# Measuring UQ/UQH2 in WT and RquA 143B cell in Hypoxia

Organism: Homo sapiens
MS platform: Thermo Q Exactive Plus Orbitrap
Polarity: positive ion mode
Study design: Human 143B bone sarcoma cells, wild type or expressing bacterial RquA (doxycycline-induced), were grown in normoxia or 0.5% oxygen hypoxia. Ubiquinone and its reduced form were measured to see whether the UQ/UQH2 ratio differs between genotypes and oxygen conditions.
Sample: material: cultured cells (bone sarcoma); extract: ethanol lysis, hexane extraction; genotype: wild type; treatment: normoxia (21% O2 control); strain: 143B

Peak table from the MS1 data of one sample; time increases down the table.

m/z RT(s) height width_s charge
957.771 417 4.5e4 10 -
815.708 418 5.9e4 8 -
831.698 418 1.1e5 8 -
617.635 418 7.1e4 4 -
889.771 418 6.4e4 7 1
906.738 418 6.2e4 5 -
813.506 418 5.5e4 2 -
666.821 418 5.0e4 83 1
879.757 418 4.5e4 5 1
626.600 419 5.1e4 24 -
902.823 421 2.4e5 7 1
872.722 421 4.7e4 1 -
814.527 421 4.2e4 16 -
618.640 422 8.4e4 3 -
617.634 422 6.5e4 1 -
976.774 422 5.0e4 13 -
910.792 422 4.6e4 5 -
904.838 422 5.0e4 7 -
975.769 423 6.9e4 15 -
949.754 424 1.9e5 11 1
965.717 424 4.8e4 8 -
618.635 424 7.2e4 3 -
617.634 424 6.0e4 2 -
901.759 424 4.9e4 7 -
796.543 425 1.2e5 2 -
617.643 425 6.1e4 4 -
617.635 427 6.7e4 2 -
933.783 427 6.0e4 18 -
797.573 427 6.5e4 8 -
835.701 427 4.3e4 8 -
857.748 429 1.6e5 7 -
874.719 429 1.2e5 6 -
618.645 429 8.8e4 3 -
814.525 429 4.2e4 5 -
851.262 429 7.0e4 5 -
939.710 429 6.0e4 8 -
602.611 429 8.2e4 6 -
617.644 429 6.9e4 5 -
740.520 429 5.5e4 15 -
828.482 432 4.5e4 10 -
